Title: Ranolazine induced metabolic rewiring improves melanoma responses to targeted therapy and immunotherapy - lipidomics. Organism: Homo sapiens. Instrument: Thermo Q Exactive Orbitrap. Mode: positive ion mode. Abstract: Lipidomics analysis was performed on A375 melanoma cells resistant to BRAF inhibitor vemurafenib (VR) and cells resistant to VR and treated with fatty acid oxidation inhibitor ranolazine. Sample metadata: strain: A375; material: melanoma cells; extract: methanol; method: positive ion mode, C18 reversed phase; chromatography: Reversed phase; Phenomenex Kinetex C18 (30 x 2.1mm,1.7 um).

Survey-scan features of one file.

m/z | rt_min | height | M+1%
342.931 | 0.29 | 6.0e5 | -
470.913 | 0.29 | 5.9e5 | -
392.043 | 0.29 | 5.7e5 | -
820.973 | 0.29 | 5.6e5 | -
402.887 | 0.29 | 5.5e5 | -
542.848 | 0.29 | 5.4e5 | -
818.892 | 0.29 | 5.4e5 | -
296.009 | 0.29 | 5.0e5 | -
531.002 | 0.29 | 4.6e5 | -
624.852 | 0.29 | 4.6e5 | -
528.853 | 0.29 | 4.3e5 | -
446.850 | 0.29 | 4.3e5 | -
690.798 | 0.29 | 3.9e5 | -
552.916 | 0.29 | 3.8e5 | -
358.821 | 0.29 | 3.7e5 | -
470.895 | 0.29 | 3.6e5 | -
688.800 | 0.29 | 3.3e5 | -
268.998 | 0.31 | 1.2e8 | 7
186.995 | 0.31 | 4.4e7 | 5
433.004 | 0.31 | 3.5e7 | 11
515.008 | 0.31 | 2.5e7 | 14
351.001 | 0.31 | 1.6e7 | 8
284.972 | 0.31 | 1.3e7 | 8
597.010 | 0.31 | 1.1e7 | 16
350.918 | 0.31 | 5.9e6 | 4
679.013 | 0.31 | 5.9e6 | 18
448.978 | 0.31 | 4.7e6 | -
326.873 | 0.31 | 4.6e6 | -
202.969 | 0.31 | 4.0e6 | -
366.975 | 0.31 | 3.4e6 | -
530.982 | 0.31 | 3.3e6 | -
292.959 | 0.31 | 3.0e6 | -
180.904 | 0.31 | 2.9e6 | -
246.933 | 0.31 | 2.9e6 | -
226.988 | 0.31 | 2.7e6 | -
408.876 | 0.31 | 2.1e6 | -
490.880 | 0.31 | 1.9e6 | -
596.927 | 0.31 | 1.8e6 | -
128.954 | 0.31 | 1.6e6 | -
612.984 | 0.31 | 1.6e6 | -
